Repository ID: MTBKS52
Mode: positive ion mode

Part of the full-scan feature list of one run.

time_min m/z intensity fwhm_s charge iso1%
14.92 452.418 3.2e1 3 - -
14.92 541.547 2.8e1 5 - -
14.92 643.639 1.3e1 4 - -
14.93 602.576 4.6e1 7 - -
14.93 535.503 4.3e1 7 - -
14.93 575.526 2.3e1 3 - -
14.93 716.711 1.8e1 8 - -
14.93 498.517 5.4e1 4 - -
14.93 454.439 3.3e1 5 - -
14.93 579.555 2.9e1 5 - -
14.93 649.651 2.5e1 4 - -
14.93 689.682 2.2e1 3 - -
14.94 526.538 4.9e1 3 - -
14.94 144.986 4.6e1 10 - -
14.94 644.621 3.9e1 8 - -
14.94 533.503 2.6e1 6 - -
14.95 544.489 3.7e1 4 - -
14.96 141.000 8.8e1 3 - -
14.96 634.627 6.0e1 7 - -
14.96 158.956 1.1e1 4 - -
14.97 603.598 1.9e1 5 - -
14.97 443.336 1.4e1 4 - -
14.98 536.521 8.3e1 15 - -
14.98 125.976 1.6e1 5 - -
14.98 256.913 1.6e1 3 - -
14.98 167.991 1.5e1 4 - -
14.98 498.503 5.1e1 4 - -
14.98 647.632 3.6e1 10 - -
14.98 577.548 3.1e1 2 - -
14.98 137.969 2.5e1 9 - -
14.98 185.988 1.4e1 3 - -
14.99 165.998 6.7e1 7 - -
14.99 586.531 3.9e1 3 - -
14.99 927.270 1.8e1 5 - -
15.00 510.511 8.0e1 4 - -
15.00 580.584 7.8e1 5 - -
15.00 339.170 5.9e1 3 - -
15.00 114.075 1.3e1 7 - -
15.01 646.636 5.4e1 4 - -
15.01 145.960 4.8e1 10 - -
15.01 700.662 2.5e1 5 - -
15.02 578.578 6.9e1 6 - -
15.02 525.525 3.5e1 3 - -
15.03 566.577 7.5e1 5 - -
15.03 635.637 3.6e1 5 - -
15.03 458.473 2.0e1 5 - -
15.03 580.574 7.2e1 6 - -
15.03 588.556 5.6e1 6 - -
15.03 113.965 2.2e1 6 - -
15.03 103.958 1.5e1 5 - -
15.04 608.604 7.1e1 4 - -
15.04 563.544 3.6e1 6 - -
15.04 690.699 2.8e1 4 - -
15.05 564.559 8.2e1 7 - -
15.05 482.489 5.6e1 3 - -
15.05 596.612 5.4e1 5 - -
15.05 649.651 3.3e1 6 - -
15.05 530.475 3.1e1 3 - -
15.05 137.972 2.9e1 6 - -
15.05 516.445 2.8e1 8 - -
15.05 712.662 1.9e1 6 - -
15.06 496.490 8.7e1 11 - -
15.06 520.496 8.6e1 8 - -
15.06 618.605 6.0e1 13 - -
15.06 101.070 5.4e1 7 - -
15.06 621.282 5.1e1 4 - -
15.06 523.513 4.2e1 6 - -
15.06 185.994 2.0e1 5 - -
15.07 574.541 7.0e1 5 - -
15.07 145.966 6.2e1 4 - -
15.07 634.631 5.9e1 3 - -
15.07 551.533 4.0e1 3 - -
15.07 736.469 3.5e1 6 - -
15.07 675.653 2.5e1 4 - -
15.08 490.448 3.7e1 4 - -
15.08 499.512 1.8e1 6 - -
15.09 140.996 1.0e2 6 - -
15.09 183.972 2.4e1 4 - -
15.09 113.517 1.7e1 4 - -
15.09 141.981 1.2e2 4 - -
15.09 576.556 8.6e1 19 - -
15.09 630.590 4.7e1 6 - -
15.09 672.648 3.7e1 5 - -
15.10 308.300 1.2e2 5 - -
15.10 568.578 7.5e1 11 - -
15.10 165.999 5.8e1 5 - -
15.10 142.993 5.2e1 14 - -
15.10 523.497 4.6e1 5 - -
15.10 138.977 4.4e1 4 - -
15.10 549.515 4.2e1 9 - -
15.10 652.660 3.3e1 2 - -
15.10 117.963 3.1e1 9 - -
15.11 496.497 8.1e1 4 - -
15.11 512.522 6.6e1 6 - -
15.11 607.612 5.3e1 3 - -
15.12 563.549 5.3e1 5 - -
15.12 113.970 2.9e1 5 - -
15.12 357.301 1.2e1 3 - -
15.13 510.508 9.7e1 6 - -
15.13 101.508 4.4e1 16 - -
15.13 616.599 4.3e1 5 - -
15.13 509.494 3.6e1 4 - -
15.13 114.022 3.1e1 6 - -
15.14 313.906 3.6e1 6 - -
15.14 456.470 2.8e1 2 - -
15.14 732.721 2.3e1 8 - -
15.14 555.428 1.4e1 5 - -
15.14 604.594 8.7e1 5 - -
15.14 664.688 5.0e1 6 - -
15.14 642.595 3.3e1 3 - -
15.15 624.634 5.8e1 5 - -
15.15 100.956 2.2e1 8 - -
15.16 508.490 8.6e1 12 - -
15.16 636.642 6.5e1 5 - -
15.16 101.008 3.8e1 7 - -
15.16 467.435 1.7e1 4 - -
15.17 140.999 1.2e2 21 - -
15.17 606.607 1.0e2 9 - -
15.17 496.486 9.1e1 6 - -
15.17 165.996 5.1e1 3 - -
15.17 381.206 2.9e1 3 - -
15.17 654.642 2.6e1 5 - -
15.17 113.966 2.5e1 5 - -
15.17 452.446 2.0e1 4 - -
15.18 113.018 1.2e2 14 - -
15.18 592.589 9.3e1 4 - -
15.18 632.612 7.2e1 8 - -
15.18 521.501 4.5e1 6 - -
15.18 555.567 3.9e1 6 - -
15.19 605.590 4.2e1 4 - -
15.20 112.520 1.1e2 25 - -
15.20 614.580 5.3e1 5 - -
15.20 478.428 2.8e1 5 - -
15.20 653.699 2.0e1 7 - -
15.20 178.994 1.9e1 5 - -
15.20 734.731 1.8e1 3 - -
15.20 223.991 1.1e2 6 - -
15.20 526.537 8.8e1 5 - -
15.20 621.626 4.7e1 4 - -
15.20 558.502 4.5e1 8 - -
15.20 110.017 3.7e1 7 - -
15.20 649.630 3.3e1 4 - -
15.20 125.972 1.8e1 7 - -
15.21 594.596 9.3e1 9 - -
15.21 648.653 6.9e1 7 - -
15.21 691.674 3.5e1 7 - -
15.21 495.458 2.7e1 5 - -
15.22 650.661 6.7e1 8 - -
15.22 635.638 4.2e1 4 - -
15.22 103.961 2.3e1 5 - -
15.22 545.486 2.2e1 5 - -
15.23 498.510 6.2e1 6 - -
15.23 142.996 4.9e1 7 - -
15.23 243.895 4.9e1 5 - -
15.23 642.600 4.8e1 3 - -
15.23 567.577 4.8e1 10 - -
15.23 631.595 3.5e1 8 - -
15.23 493.468 2.6e1 7 - -
15.23 113.969 2.1e1 3 - -
15.24 590.569 1.1e2 16 - -
15.24 610.636 7.3e1 3 - -
15.24 506.480 7.1e1 10 - -
15.24 145.961 6.5e1 11 - -
15.24 115.967 6.1e1 11 - -
15.25 522.506 1.2e2 8 - -
15.25 223.995 9.4e1 4 - -
15.25 136.027 2.0e1 5 - -
15.25 522.513 1.2e2 9 - -
15.25 548.528 1.1e2 11 - -
15.25 508.496 9.7e1 5 - -
15.25 165.995 5.8e1 5 - -
15.25 158.973 2.6e1 4 - -
15.25 490.457 2.3e1 5 - -
15.25 157.002 2.3e1 7 - -
15.25 101.962 1.4e1 6 - -
15.26 100.012 6.8e1 20 - -
15.26 577.550 5.3e1 7 - -
15.26 113.521 1.8e1 6 - -
15.26 720.723 1.8e1 5 - -
15.27 564.556 1.3e2 10 - -
15.27 678.688 5.3e1 4 - -
15.27 422.368 2.3e1 3 - -
15.27 476.440 2.1e1 4 - -
15.28 141.985 1.3e2 8 - -
15.28 618.609 9.1e1 6 - -
15.30 101.011 4.4e1 27 - -
15.30 499.493 3.0e1 5 - -
15.31 539.543 6.6e1 6 - -
15.31 371.108 6.4e1 3 - -
15.31 523.517 5.1e1 12 - -
15.31 686.647 4.3e1 4 - -
15.31 615.276 4.2e1 4 - -
15.31 699.647 1.8e1 4 - -
15.31 524.515 1.2e2 6 - -
15.31 496.490 9.7e1 4 - -
15.31 144.987 8.4e1 23 - -
15.31 551.549 8.2e1 7 - -
15.31 186.988 6.9e1 5 - -
15.31 579.577 6.7e1 12 - -
15.31 537.526 6.7e1 4 - -
